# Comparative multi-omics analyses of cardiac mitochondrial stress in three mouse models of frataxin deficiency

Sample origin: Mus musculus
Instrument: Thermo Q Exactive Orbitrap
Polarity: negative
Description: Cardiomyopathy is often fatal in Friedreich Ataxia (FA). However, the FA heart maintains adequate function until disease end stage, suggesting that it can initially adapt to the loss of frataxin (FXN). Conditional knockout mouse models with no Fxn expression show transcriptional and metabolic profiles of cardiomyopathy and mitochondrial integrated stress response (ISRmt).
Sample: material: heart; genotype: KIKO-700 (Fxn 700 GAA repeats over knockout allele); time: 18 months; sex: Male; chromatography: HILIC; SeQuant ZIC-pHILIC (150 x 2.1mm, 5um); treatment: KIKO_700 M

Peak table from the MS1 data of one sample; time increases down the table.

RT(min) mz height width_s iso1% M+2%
0.13 114.936 1.1e5 21 - -
0.16 194.988 1.4e4 29 - -
0.18 135.031 6.7e4 39 - -
0.18 162.982 1.5e4 15 - -
0.22 117.075 1.4e4 9 - -
0.24 128.031 2.6e4 23 - -
0.24 173.057 1.2e4 21 - -
0.27 121.041 3.2e4 9 - -
0.29 189.040 1.3e4 24 - -
0.29 112.057 1.2e4 13 - -
0.33 119.024 1.5e4 8 - -
0.33 183.077 1.3e4 35 - -
0.36 145.999 1.3e4 39 - -
0.38 121.041 3.8e4 21 - -
0.38 151.021 1.6e4 19 - -
0.38 269.249 1.3e4 15 - -
0.40 109.001 5.1e4 25 - -
0.42 193.025 1.5e4 45 - -
0.42 159.102 1.4e4 5 - -
0.47 145.025 1.2e4 13 - -
0.49 163.025 1.9e4 16 - -
0.49 148.010 1.5e4 17 - -
0.53 177.048 1.6e4 20 - -
0.53 153.038 1.4e4 25 - -
0.53 181.014 1.2e4 8 - -
0.53 144.041 1.2e4 11 - -
0.55 205.072 1.4e4 9 - -
0.55 393.093 1.3e4 51 - -
0.55 117.075 1.3e4 56 - -
0.55 76.012 1.2e4 12 - -
0.58 120.045 1.5e4 19 - -
0.58 148.999 1.5e4 104 - -
0.58 218.046 1.4e4 24 - -
0.60 183.030 1.4e4 13 - -
0.60 82.030 1.3e4 29 - -
0.62 177.048 1.3e4 15 - -
0.62 191.010 1.3e4 35 - -
0.64 119.025 1.6e4 17 - -
0.64 154.034 1.5e4 31 - -
0.64 110.044 1.2e4 7 - -
